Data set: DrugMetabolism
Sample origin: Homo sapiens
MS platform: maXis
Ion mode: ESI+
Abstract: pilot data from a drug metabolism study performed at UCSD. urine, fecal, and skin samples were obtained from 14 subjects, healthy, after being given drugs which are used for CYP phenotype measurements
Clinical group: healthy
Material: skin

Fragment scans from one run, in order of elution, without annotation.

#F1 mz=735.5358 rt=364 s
117.087; 100 / 233.173; 81 / 204.151; 72 / 175.133; 70 / 108.082; 63 / 137.104; 50 / 166.126; 45 / 157.117; 35 / 367.268; 35 / 115.074; 33 / 409.268; 32 / 224.171; 28 / 273.189; 28 / 205.158; 25 / 87.038; 24 / 467.310; 23 / 186.127; 20 / 438.295; 18

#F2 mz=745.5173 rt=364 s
745.514; 100 / 186.122; 100 / 117.088; 64 / 302.209; 48 / 175.131; 45 / 447.287; 43 / 244.166; 38 / 563.375; 32 / 331.230; 31 / 389.250; 31 / 679.458; 28 / 157.101; 28 / 737.491; 25 / 505.333; 24 / 621.416; 23 / 115.069; 21 / 81.027; 20 / 233.176; 20

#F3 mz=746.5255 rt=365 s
744.841; 100 / 215.143; 35 / 186.122; 32 / 273.184; 31 / 233.174; 27 / 244.166; 26 / 447.296; 25 / 117.088; 25 / 389.255; 24 / 157.100; 22 / 99.076; 19 / 505.337; 16 / 302.208; 16 / 503.319; 14 / 621.430; 13 / 677.448; 12 / 563.375; 12 / 101.090; 11

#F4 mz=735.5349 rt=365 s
175.130; 100 / 233.175; 78 / 117.088; 78 / 137.103; 69 / 108.082; 60 / 262.197; 56 / 204.153; 39 / 291.219; 31 / 195.146; 29 / 349.257; 28 / 157.120; 28 / 166.124; 27 / 425.310; 25 / 115.072; 24 / 99.076; 24 / 101.092; 22 / 251.186; 21 / 438.788; 20

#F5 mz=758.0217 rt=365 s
758.022; 100 / 756.505; 28 / 337.105; 7 / 755.598; 7 / 755.523; 4 / 244.169; 3 / 233.173; 3 / 255.159; 3 / 365.134; 3 / 117.086; 3 / 186.120; 3 / 445.242; 3 / 115.071; 2 / 505.339; 2 / 754.486; 2 / 175.133; 2 / 389.304; 2 / 563.395; 2

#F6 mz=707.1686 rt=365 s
707.170; 100 / 365.135; 85 / 366.143; 19 / 705.455; 8 / 705.374; 8 / 360.034; 8 / 298.095; 7 / 223.062; 7 / 361.020; 6 / 367.347; 6 / 487.352; 6 / 704.156; 5 / 366.107; 5 / 446.125; 5 / 209.149; 5 / 358.072; 5 / 704.466; 5 / 356.074; 5

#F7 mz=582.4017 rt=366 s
582.403; 100 / 558.019; 7 / 81.027; 5 / 283.266; 3 / 580.295; 3 / 207.103; 3 / 255.228; 3 / 337.102; 3 / 465.333; 3 / 278.221; 3 / 543.478; 3 / 243.142; 3 / 426.259; 3 / 579.346; 3 / 267.258; 3 / 191.178; 2 / 254.919; 2 / 578.673; 2

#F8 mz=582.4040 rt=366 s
582.405; 100 / 558.027; 4 / 579.398; 3 / 299.254; 3 / 579.448; 3 / 580.062; 2 / 163.107; 2 / 579.672; 2 / 433.256; 2 / 487.331; 2 / 214.154; 2 / 311.307; 2 / 421.206; 2 / 386.266; 2 / 138.135; 2 / 175.160; 2 / 462.274; 2 / 580.519; 2

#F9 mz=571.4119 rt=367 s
173.153; 100 / 81.026; 57 / 214.155; 48 / 185.131; 45 / 115.109; 32 / 175.133; 26 / 231.195; 21 / 289.240; 18 / 429.283; 17 / 116.113; 17 / 117.087; 16 / 243.182; 16 / 487.358; 15 / 545.365; 15 / 301.215; 15 / 428.314; 13 / 569.445; 13 / 159.138; 12

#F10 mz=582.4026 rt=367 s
582.402; 100 / 579.422; 3 / 579.651; 2 / 580.435; 2 / 559.011; 2 / 580.386; 2 / 267.158; 2 / 185.134; 1 / 337.108; 1 / 579.466; 1 / 580.283; 1 / 558.036; 1 / 243.172; 1 / 214.154; 1 / 523.012; 1 / 299.937; 1 / 163.071; 1 / 189.107; 1

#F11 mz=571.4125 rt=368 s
173.152; 100 / 185.133; 65 / 214.152; 62 / 81.027; 47 / 115.108; 43 / 117.087; 41 / 569.437; 36 / 243.177; 35 / 231.195; 32 / 174.142; 16 / 174.158; 14 / 337.099; 13 / 116.111; 13 / 272.197; 12 / 233.176; 12 / 493.403; 10 / 159.135; 9 / 429.278; 9

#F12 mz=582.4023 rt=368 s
582.404; 100 / 579.424; 4 / 579.663; 2 / 579.915; 2 / 558.016; 2 / 275.173; 1 / 337.109; 1 / 579.488; 1 / 501.381; 1 / 578.665; 1 / 506.172; 1 / 580.519; 1 / 335.652; 1 / 267.152; 1 / 357.225; 1 / 580.460; 1 / 184.931; 1 / 561.447; 1

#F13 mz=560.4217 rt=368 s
117.088; 100 / 173.149; 52 / 175.135; 47 / 115.108; 35 / 233.178; 34 / 291.214; 14 / 118.088; 13 / 99.078; 11 / 189.112; 11 / 503.334; 10 / 558.278; 10 / 101.094; 10 / 145.122; 10 / 176.137; 10 / 557.448; 9 / 227.132; 9 / 526.389; 9 / 157.116; 9

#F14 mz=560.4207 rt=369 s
117.088; 100 / 115.109; 43 / 175.132; 41 / 173.151; 40 / 233.173; 28 / 116.110; 11 / 237.108; 7 / 541.395; 7 / 97.059; 6 / 145.118; 5 / 174.152; 5 / 157.120; 5 / 176.147; 5 / 251.186; 5 / 291.167; 5 / 337.120; 5 / 350.302; 5 / 203.165; 4

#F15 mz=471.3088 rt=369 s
471.307; 100 / 352.323; 14 / 261.143; 13 / 391.192; 11 / 469.386; 10 / 135.112; 10 / 137.131; 10 / 469.361; 10 / 329.172; 10 / 171.090; 9 / 264.058; 9 / 431.393; 9 / 423.272; 8 / 178.041; 8 / 207.140; 8 / 262.115; 7 / 413.133; 7 / 289.285; 7

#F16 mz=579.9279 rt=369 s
577.432; 100 / 337.102; 99 / 560.505; 76 / 265.148; 59 / 577.386; 57 / 438.789; 55 / 578.392; 55 / 561.512; 54 / 364.321; 46 / 396.354; 45 / 119.083; 42 / 181.125; 42 / 577.482; 42 / 139.075; 41 / 277.236; 41 / 278.220; 41 / 312.909; 41 / 135.118; 40

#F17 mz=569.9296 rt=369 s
173.152; 100 / 115.109; 45 / 214.155; 44 / 185.132; 40 / 81.024; 29 / 243.169; 28 / 231.196; 25 / 175.129; 23 / 255.157; 13 / 488.321; 13 / 429.288; 12 / 567.565; 12 / 568.377; 11 / 115.069; 11 / 567.908; 11 / 567.273; 11 / 272.198; 10 / 421.225; 10

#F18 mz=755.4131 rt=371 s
337.105; 100 / 338.112; 15 / 753.589; 15 / 752.591; 11 / 349.256; 10 / 751.571; 10 / 341.074; 9 / 361.265; 9 / 497.379; 8 / 753.481; 7 / 108.081; 7 / 389.261; 7 / 228.815; 7 / 177.121; 7 / 244.164; 6 / 424.030; 6 / 184.080; 6 / 193.122; 6

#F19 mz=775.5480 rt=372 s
273.187; 100 / 175.130; 91 / 302.206; 87 / 186.121; 85 / 447.293; 78 / 244.165; 76 / 117.087; 74 / 99.077; 65 / 215.144; 53 / 101.092; 50 / 185.114; 46 / 331.231; 46 / 313.202; 45 / 157.114; 44 / 115.071; 43 / 737.498; 42 / 505.341; 41 / 233.174; 37

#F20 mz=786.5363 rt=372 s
786.540; 100 / 365.139; 13 / 784.205; 13 / 783.550; 10 / 783.875; 9 / 784.540; 7 / 784.054; 5 / 621.420; 5 / 117.088; 4 / 783.602; 4 / 589.536; 3 / 337.109; 3 / 186.121; 3 / 133.085; 2 / 784.647; 2 / 784.884; 2 / 241.196; 2 / 257.142; 2

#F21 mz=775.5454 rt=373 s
186.122; 100 / 244.164; 83 / 273.186; 77 / 389.249; 70 / 621.422; 61 / 117.088; 60 / 175.133; 60 / 772.014; 57 / 215.145; 56 / 302.210; 56 / 99.075; 56 / 185.115; 52 / 447.288; 52 / 563.378; 52 / 505.340; 50 / 157.124; 36 / 387.236; 33 / 619.406; 28

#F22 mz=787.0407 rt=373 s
787.043; 100 / 785.529; 32 / 783.868; 14 / 783.543; 14 / 784.205; 12 / 365.137; 11 / 784.549; 10 / 737.522; 3 / 604.531; 3 / 784.070; 3 / 621.423; 3 / 388.276; 3 / 617.469; 2 / 784.875; 2 / 302.207; 2 / 366.143; 2 / 777.758; 2 / 785.102; 2

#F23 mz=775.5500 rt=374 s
215.144; 100 / 273.186; 97 / 244.165; 96 / 186.122; 89 / 117.087; 63 / 175.130; 62 / 302.210; 59 / 772.019; 53 / 331.230; 46 / 621.424; 46 / 185.116; 42 / 505.331; 41 / 233.172; 35 / 737.505; 34 / 772.528; 34 / 389.255; 32 / 243.155; 32 / 206.137; 31

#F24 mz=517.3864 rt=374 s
517.384; 100 / 233.118; 28 / 177.014; 13 / 515.223; 9 / 81.029; 9 / 515.382; 9 / 186.115; 9 / 193.198; 9 / 183.981; 8 / 182.088; 8 / 163.035; 7 / 200.966; 7 / 403.242; 7 / 411.388; 7 / 511.470; 7 / 145.099; 7 / 377.210; 6 / 441.334; 6

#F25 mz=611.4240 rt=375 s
611.424; 100 / 423.363; 10 / 609.454; 8 / 424.368; 6 / 243.184; 4 / 313.223; 3 / 608.459; 3 / 608.522; 3 / 314.938; 3 / 608.947; 3 / 549.083; 3 / 609.347; 3 / 276.179; 3 / 168.102; 2 / 214.154; 2 / 279.122; 2 / 491.367; 2 / 115.110; 2

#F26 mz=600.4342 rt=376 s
173.153; 100 / 214.155; 80 / 115.107; 66 / 185.133; 63 / 81.025; 46 / 243.176; 39 / 231.192; 28 / 117.087; 23 / 272.201; 17 / 487.336; 16 / 174.152; 14 / 301.220; 14 / 289.238; 13 / 101.090; 13 / 175.129; 13 / 301.719; 11 / 371.245; 10 / 543.388; 10

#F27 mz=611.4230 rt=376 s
611.424; 100 / 189.112; 3 / 407.378; 3 / 425.376; 2 / 609.458; 2 / 81.025; 2 / 337.100; 2 / 424.356; 2 / 342.104; 1 / 151.093; 1 / 231.195; 1 / 421.245; 1 / 185.133; 1 / 298.144; 1 / 608.682; 1 / 445.329; 1 / 167.119; 1 / 214.151; 1

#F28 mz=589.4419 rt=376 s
115.107; 100 / 117.088; 84 / 175.133; 42 / 173.153; 39 / 233.173; 27 / 115.074; 19 / 231.196; 17 / 291.218; 16 / 367.261; 14 / 589.446; 13 / 586.066; 12 / 411.368; 11 / 99.074; 10 / 310.313; 10 / 465.361; 10 / 350.241; 8 / 586.411; 8 / 371.142; 7

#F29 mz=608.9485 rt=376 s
115.106; 100 / 185.132; 54 / 205.195; 40 / 173.152; 38 / 605.472; 37 / 606.692; 37 / 243.181; 36 / 313.061; 34 / 600.440; 34 / 272.201; 33 / 349.251; 32 / 425.373; 32 / 605.511; 32 / 233.186; 30 / 359.766; 30 / 245.123; 29 / 566.799; 29 / 313.193; 28

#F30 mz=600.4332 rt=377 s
173.154; 100 / 115.108; 97 / 214.154; 96 / 185.134; 69 / 243.175; 53 / 117.088; 45 / 81.025; 42 / 231.195; 32 / 429.282; 25 / 174.154; 18 / 175.131; 17 / 289.241; 15 / 272.196; 13 / 487.331; 12 / 597.450; 11 / 233.176; 11 / 307.250; 10 / 301.197; 9

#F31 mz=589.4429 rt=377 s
117.088; 100 / 175.131; 63 / 115.107; 61 / 233.173; 49 / 173.155; 38 / 115.071; 23 / 101.091; 21 / 557.999; 14 / 589.444; 14 / 587.427; 12 / 174.158; 12 / 407.294; 11 / 273.015; 11 / 99.076; 9 / 173.110; 9 / 310.300; 8 / 157.123; 8 / 176.135; 8

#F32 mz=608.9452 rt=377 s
608.942; 100 / 605.432; 56 / 214.154; 54 / 494.930; 43 / 270.177; 39 / 231.192; 36 / 117.089; 35 / 185.125; 35 / 301.010; 34 / 423.359; 33 / 606.416; 33 / 310.309; 31 / 355.297; 31 / 537.582; 31 / 600.417; 31 / 476.329; 30 / 367.177; 29 / 200.177; 28

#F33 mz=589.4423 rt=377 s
117.087; 100 / 175.130; 56 / 115.109; 36 / 173.150; 33 / 233.176; 30 / 101.093; 14 / 174.143; 10 / 291.212; 9 / 108.081; 8 / 115.072; 7 / 587.429; 6 / 159.138; 6 / 234.178; 6 / 349.263; 6 / 407.302; 6 / 445.369; 5 / 116.113; 5 / 523.374; 5

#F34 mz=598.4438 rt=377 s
173.153; 100 / 214.156; 66 / 115.107; 58 / 231.193; 57 / 185.133; 50 / 174.155; 45 / 369.266; 45 / 243.178; 44 / 81.024; 41 / 117.085; 37 / 232.197; 29 / 233.169; 27 / 596.390; 23 / 429.281; 22 / 272.198; 22 / 371.248; 22 / 337.109; 19 / 413.385; 16

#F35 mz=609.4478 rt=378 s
272.197; 100 / 173.151; 86 / 243.175; 79 / 607.451; 77 / 545.375; 66 / 607.519; 64 / 574.480; 60 / 117.087; 59 / 115.106; 56 / 295.154; 56 / 189.154; 54 / 563.333; 53 / 197.108; 51 / 503.355; 51 / 309.137; 47 / 536.475; 46 / 120.087; 44 / 273.125; 44

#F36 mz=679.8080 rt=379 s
365.138; 100 / 337.106; 54 / 366.138; 26 / 338.110; 12 / 367.139; 8 / 365.184; 5 / 351.234; 4 / 438.289; 4 / 267.183; 4 / 409.262; 4 / 496.332; 4 / 410.266; 3 / 186.118; 3 / 87.039; 3 / 367.180; 3 / 677.457; 3

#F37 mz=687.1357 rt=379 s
687.137; 100 / 685.436; 98 / 247.833; 14 / 117.087; 11 / 684.647; 9 / 137.103; 9 / 186.119; 8 / 267.171; 8 / 411.361; 8 / 291.172; 8 / 668.093; 8 / 221.137; 7 / 684.483; 7 / 302.211; 7 / 337.101; 7 / 271.834; 7 / 684.588; 7 / 359.200; 6

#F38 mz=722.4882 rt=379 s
663.455; 100 / 664.454; 61 / 175.133; 39 / 607.392; 34 / 117.086; 32 / 551.329; 25 / 233.173; 24 / 685.434; 20 / 108.082; 19 / 608.395; 18 / 115.071; 17 / 495.268; 15 / 137.104; 13 / 166.125; 13 / 665.452; 12 / 99.076; 11 / 349.260; 11 / 159.135; 10

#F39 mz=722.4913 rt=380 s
663.456; 100 / 664.457; 48 / 607.391; 36 / 685.431; 30 / 551.330; 29 / 495.267; 27 / 608.389; 24 / 552.333; 18 / 117.088; 18 / 175.130; 17 / 233.173; 15 / 101.091; 10 / 99.077; 9 / 166.124; 8 / 137.107; 7 / 383.132; 7 / 251.048; 7 / 108.084; 7

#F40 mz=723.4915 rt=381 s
663.456; 100 / 607.395; 53 / 664.458; 49 / 685.438; 28 / 551.328; 22 / 495.265; 18 / 665.461; 12 / 117.086; 11 / 175.131; 11 / 439.212; 10 / 552.330; 9 / 608.397; 9 / 686.442; 9 / 496.272; 6 / 609.398; 6 / 108.083; 6 / 383.144; 6 / 553.342; 4

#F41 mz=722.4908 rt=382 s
663.452; 100 / 607.393; 51 / 664.457; 47 / 495.264; 31 / 551.328; 27 / 685.436; 20 / 552.333; 17 / 608.399; 15 / 665.460; 11 / 439.204; 10 / 496.266; 9 / 137.104; 7 / 686.440; 7 / 117.087; 7 / 108.081; 4 / 383.141; 4 / 175.132; 4

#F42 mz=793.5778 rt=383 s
175.132; 100 / 117.088; 85 / 233.172; 77 / 262.190; 45 / 99.074; 41 / 291.217; 38 / 166.125; 38 / 87.040; 37 / 157.119; 34 / 137.107; 34 / 101.092; 33 / 195.151; 30 / 204.148; 23 / 663.439; 17 / 599.438; 16 / 108.084; 14 / 115.075; 13 / 425.306; 13

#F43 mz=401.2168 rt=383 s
352.682; 100 / 399.306; 68 / 353.675; 50 / 353.181; 36 / 163.072; 20 / 357.990; 12 / 306.986; 10 / 327.987; 8 / 354.679; 8 / 357.006; 8 / 378.004; 8 / 354.181; 8 / 199.082; 8 / 107.079; 7 / 117.069; 7 / 368.992; 7 / 209.071; 7 / 368.001; 7

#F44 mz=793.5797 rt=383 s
175.131; 100 / 233.175; 96 / 117.087; 86 / 204.153; 68 / 291.215; 60 / 262.193; 59 / 137.103; 56 / 108.082; 52 / 115.071; 42 / 101.091; 39 / 87.039; 34 / 166.126; 25 / 320.235; 25 / 425.308; 24 / 157.117; 24 / 159.138; 23 / 483.358; 21 / 99.075; 20

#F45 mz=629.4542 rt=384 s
173.150; 100 / 214.154; 67 / 81.025; 55 / 115.108; 54 / 185.131; 50 / 117.085; 37 / 231.197; 23 / 243.173; 23 / 272.198; 20 / 627.458; 18 / 543.388; 14 / 369.267; 14 / 602.435; 14 / 175.131; 13 / 559.373; 13 / 101.091; 13 / 233.179; 11 / 305.871; 11

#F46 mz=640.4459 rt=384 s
640.444; 100 / 325.198; 7 / 115.112; 3 / 411.352; 3 / 637.549; 3 / 174.154; 3 / 638.460; 2 / 638.529; 2 / 365.142; 2 / 637.459; 2 / 337.107; 2 / 175.136; 2 / 411.400; 2 / 214.155; 2 / 606.400; 2 / 278.179; 2 / 355.338; 2 / 214.135; 2

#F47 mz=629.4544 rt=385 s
173.151; 100 / 214.154; 94 / 115.108; 92 / 185.132; 72 / 243.175; 43 / 231.196; 37 / 81.025; 32 / 272.197; 25 / 101.093; 23 / 233.171; 22 / 117.087; 19 / 627.478; 17 / 272.701; 16 / 115.072; 16 / 232.199; 16 / 311.222; 15 / 543.390; 14 / 301.222; 11

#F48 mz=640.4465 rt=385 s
640.445; 100 / 411.362; 3 / 638.473; 3 / 637.945; 3 / 173.150; 2 / 272.701; 2 / 637.439; 2 / 117.089; 1 / 637.402; 1 / 325.197; 1 / 337.100; 1 / 637.538; 1 / 638.411; 1 / 231.199; 1 / 638.600; 1 / 108.082; 1 / 293.159; 1 / 310.276; 1

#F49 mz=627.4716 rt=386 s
624.034; 100 / 214.155; 49 / 173.152; 42 / 185.133; 28 / 115.108; 23 / 231.195; 18 / 243.173; 17 / 272.200; 16 / 117.088; 15 / 81.026; 12 / 272.702; 12 / 175.134; 11 / 625.050; 11 / 233.173; 9 / 174.153; 9 / 430.284; 9 / 289.236; 7 / 99.075; 6

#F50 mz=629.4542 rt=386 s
214.154; 100 / 115.108; 89 / 173.152; 70 / 272.199; 59 / 185.134; 51 / 243.175; 50 / 231.197; 47 / 81.025; 42 / 117.088; 40 / 427.300; 21 / 233.171; 21 / 174.156; 18 / 116.114; 15 / 387.275; 14 / 289.242; 14 / 175.125; 13 / 311.234; 13 / 176.137; 11

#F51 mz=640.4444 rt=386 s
640.443; 100 / 638.466; 3 / 214.155; 3 / 637.536; 3 / 637.961; 2 / 243.178; 2 / 411.366; 2 / 323.154; 1 / 638.000; 1 / 97.066; 1 / 171.012; 1 / 484.390; 1 / 117.088; 1 / 233.035; 1 / 326.204; 1 / 597.886; 1 / 567.902; 1 / 245.994; 1

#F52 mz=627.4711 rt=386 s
624.035; 100 / 115.108; 65 / 173.152; 55 / 185.133; 52 / 214.152; 52 / 231.195; 30 / 81.027; 25 / 243.174; 25 / 233.179; 21 / 117.085; 20 / 625.034; 15 / 623.032; 13 / 101.094; 12 / 291.210; 12 / 272.194; 12 / 174.156; 11 / 175.134; 10 / 193.140; 9

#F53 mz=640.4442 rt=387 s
640.445; 100 / 173.155; 3 / 638.478; 2 / 185.135; 2 / 638.606; 2 / 115.108; 2 / 243.175; 2 / 637.535; 1 / 623.537; 1 / 620.507; 1 / 174.151; 1 / 630.481; 1 / 638.543; 1 / 339.110; 1 / 637.471; 1 / 337.111; 1 / 638.929; 1 / 637.355; 1

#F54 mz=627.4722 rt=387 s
624.036; 100 / 214.154; 59 / 173.153; 55 / 625.040; 47 / 115.107; 41 / 117.086; 32 / 81.027; 30 / 243.175; 24 / 185.133; 23 / 175.130; 22 / 272.194; 21 / 233.178; 21 / 231.193; 19 / 542.012; 14 / 487.328; 14 / 301.215; 12 / 347.277; 11 / 623.034; 10

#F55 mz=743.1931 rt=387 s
299.062; 100 / 544.509; 99 / 724.569; 90 / 725.584; 90 / 503.111; 88 / 262.253; 81 / 239.095; 69 / 429.091; 68 / 355.069; 63 / 562.526; 63 / 137.104; 50 / 416.037; 49 / 175.133; 48 / 300.045; 47 / 359.032; 45 / 117.086; 43 / 283.043; 42 / 741.565; 42

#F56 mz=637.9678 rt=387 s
214.154; 100 / 325.201; 89 / 637.958; 70 / 243.171; 65 / 173.160; 62 / 211.093; 46 / 330.233; 39 / 174.157; 32 / 635.477; 32 / 337.095; 28 / 200.175; 27 / 225.103; 27 / 245.186; 27 / 117.086; 26 / 192.178; 26 / 612.970; 24 / 634.755; 23 / 91.070; 21

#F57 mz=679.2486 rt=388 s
365.137; 100 / 337.106; 45 / 366.139; 20 / 338.101; 8 / 661.467; 6 / 409.265; 3 / 247.833; 3 / 466.302; 3

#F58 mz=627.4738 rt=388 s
624.033; 100 / 173.150; 49 / 214.156; 41 / 115.106; 29 / 243.175; 24 / 625.038; 20 / 81.027; 16 / 627.481; 13 / 231.194; 11 / 174.159; 10 / 185.132; 9 / 429.284; 9 / 117.092; 9 / 233.173; 7 / 233.196; 7 / 625.947; 7 / 563.380; 6 / 542.012; 6

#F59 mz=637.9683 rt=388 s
117.087; 100 / 337.108; 98 / 115.105; 94 / 276.237; 80 / 298.063; 78 / 217.111; 76 / 482.271; 73 / 173.157; 69 / 151.110; 65 / 244.171; 65 / 634.466; 65 / 635.451; 65 / 165.163; 63 / 625.163; 63 / 195.170; 61 / 101.091; 59 / 255.161; 59 / 283.268; 59

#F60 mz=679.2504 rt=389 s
365.137; 100 / 337.106; 38 / 366.141; 14 / 338.107; 11 / 677.470; 4 / 367.149; 4 / 603.903; 4 / 244.168; 3 / 525.358; 3 / 438.288; 3
